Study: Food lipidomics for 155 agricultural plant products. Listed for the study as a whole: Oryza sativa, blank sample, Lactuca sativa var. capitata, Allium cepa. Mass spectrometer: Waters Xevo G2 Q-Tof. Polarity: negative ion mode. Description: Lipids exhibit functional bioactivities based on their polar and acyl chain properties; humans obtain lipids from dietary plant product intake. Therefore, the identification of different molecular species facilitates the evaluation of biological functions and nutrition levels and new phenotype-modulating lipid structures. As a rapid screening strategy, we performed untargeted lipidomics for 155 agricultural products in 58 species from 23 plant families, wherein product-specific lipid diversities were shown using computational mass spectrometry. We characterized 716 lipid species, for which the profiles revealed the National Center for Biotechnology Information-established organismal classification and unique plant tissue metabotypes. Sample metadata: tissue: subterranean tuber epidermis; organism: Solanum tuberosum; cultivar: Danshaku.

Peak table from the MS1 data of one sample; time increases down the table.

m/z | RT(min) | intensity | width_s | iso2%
219.850 | 10.30 | 2.9e2 | 4 | -
239.127 | 10.30 | 1.2e2 | 3 | -
109.043 | 10.31 | 3.7e2 | 2 | -
322.722 | 10.31 | 3.3e2 | 1 | -
148.054 | 10.31 | 1.1e2 | 2 | -
672.477 | 10.31 | 2.2e2 | 1 | -
101.933 | 10.31 | 1.2e2 | 1 | -
144.878 | 10.32 | 2.4e2 | 3 | -
137.037 | 10.32 | 1.3e2 | 3 | -
106.041 | 10.32 | 2.3e2 | 2 | -
672.465 | 10.32 | 2.0e2 | 3 | -
146.969 | 10.33 | 3.8e2 | 4 | -
195.813 | 10.34 | 2.5e2 | 3 | -
162.840 | 10.34 | 1.6e2 | 3 | -
671.463 | 10.35 | 3.7e2 | 5 | -
119.944 | 10.35 | 2.2e2 | 2 | -
257.820 | 10.35 | 1.6e2 | 2 | -
189.863 | 10.35 | 1.2e2 | 3 | -
216.880 | 10.35 | 2.0e2 | 2 | -
157.931 | 10.35 | 1.8e2 | 1 | -
146.882 | 10.35 | 1.6e2 | 1 | -
693.458 | 10.36 | 3.6e2 | 2 | -
322.721 | 10.36 | 2.7e2 | 2 | -
243.960 | 10.37 | 1.5e2 | 2 | -
144.884 | 10.37 | 4.3e2 | 1 | -
697.481 | 10.37 | 1.2e2 | 2 | -
255.821 | 10.38 | 1.9e2 | 2 | -
101.931 | 10.38 | 1.1e2 | 2 | -
195.810 | 10.38 | 3.2e2 | 2 | -
197.808 | 10.39 | 4.5e2 | 1 | -
144.880 | 10.39 | 3.5e2 | 2 | -
695.464 | 10.39 | 3.1e2 | 3 | -
299.200 | 10.40 | 4.8e2 | 2 | -
669.454 | 10.40 | 3.4e2 | 1 | -
199.807 | 10.40 | 1.7e2 | 2 | -
162.841 | 10.42 | 1.1e2 | 2 | -
144.884 | 10.42 | 3.3e2 | 2 | -
694.463 | 10.42 | 1.4e2 | 1 | -
121.037 | 10.43 | 1.8e2 | 4 | -
142.882 | 10.43 | 3.2e2 | 2 | -
134.037 | 10.43 | 2.2e2 | 2 | -
696.465 | 10.45 | 1.5e2 | 3 | -
195.813 | 10.45 | 2.3e2 | 5 | -
324.719 | 10.45 | 1.9e2 | 3 | -
146.968 | 10.46 | 4.7e2 | 4 | -
320.715 | 10.46 | 4.3e2 | 2 | -
221.845 | 10.46 | 2.2e2 | 2 | -
107.026 | 10.46 | 1.3e2 | 4 | -
324.712 | 10.46 | 3.0e2 | 3 | -
144.876 | 10.46 | 1.6e2 | 2 | -
195.808 | 10.48 | 2.8e2 | 2 | -
199.808 | 10.48 | 2.4e2 | 3 | -
124.054 | 10.48 | 1.2e2 | 2 | -
119.024 | 10.49 | 1.2e2 | 1 | -
695.463 | 10.49 | 4.3e2 | 4 | -
319.226 | 10.49 | 3.2e2 | 3 | -
159.979 | 10.49 | 4.3e2 | 2 | -
320.721 | 10.50 | 4.7e2 | 2 | -
130.046 | 10.50 | 1.7e2 | 1 | -
257.819 | 10.50 | 1.5e2 | 2 | -
138.017 | 10.50 | 1.2e2 | 1 | -
106.041 | 10.50 | 1.2e2 | 2 | -
162.892 | 10.51 | 1.1e2 | 3 | -
234.874 | 10.51 | 2.5e2 | 2 | -
288.759 | 10.51 | 2.0e2 | 1 | -
139.009 | 10.51 | 1.9e2 | 2 | -
219.848 | 10.51 | 2.9e2 | 6 | -
182.856 | 10.52 | 1.5e2 | 2 | -
182.836 | 10.52 | 1.3e2 | 4 | -
671.467 | 10.52 | 3.6e2 | 5 | -
157.931 | 10.53 | 1.5e2 | 2 | -
693.459 | 10.53 | 1.3e2 | 3 | -
669.469 | 10.53 | 1.2e2 | 2 | -
121.043 | 10.53 | 1.1e2 | 2 | -
146.965 | 10.54 | 5.3e2 | 2 | -
320.714 | 10.54 | 3.0e2 | 3 | -
134.036 | 10.54 | 3.7e2 | 1 | -
695.472 | 10.54 | 3.5e2 | 2 | -
322.717 | 10.54 | 2.8e2 | 3 | -
144.883 | 10.54 | 4.6e2 | 2 | -
756.441 | 10.55 | 2.0e2 | 1 | -
319.234 | 10.55 | 2.0e2 | 2 | -
697.473 | 10.56 | 1.9e2 | 2 | -
142.879 | 10.56 | 1.7e2 | 3 | -
324.712 | 10.56 | 3.4e2 | 2 | -
197.811 | 10.57 | 3.4e2 | 3 | -
494.113 | 10.58 | 1.1e2 | 2 | -
197.807 | 10.58 | 4.0e2 | 2 | -
318.718 | 10.59 | 2.4e2 | 2 | -
693.464 | 10.59 | 2.6e2 | 3 | -
187.946 | 10.59 | 2.2e2 | 2 | -
669.458 | 10.60 | 2.1e2 | 2 | -
146.965 | 10.60 | 4.4e2 | 3 | -
693.447 | 10.60 | 2.7e2 | 2 | -
672.464 | 10.60 | 2.3e2 | 1 | -
157.934 | 10.60 | 2.1e2 | 3 | -
123.055 | 10.60 | 1.3e2 | 2 | -
142.883 | 10.61 | 2.9e2 | 3 | -
695.478 | 10.61 | 2.8e2 | 1 | -
694.453 | 10.61 | 2.7e2 | 3 | -
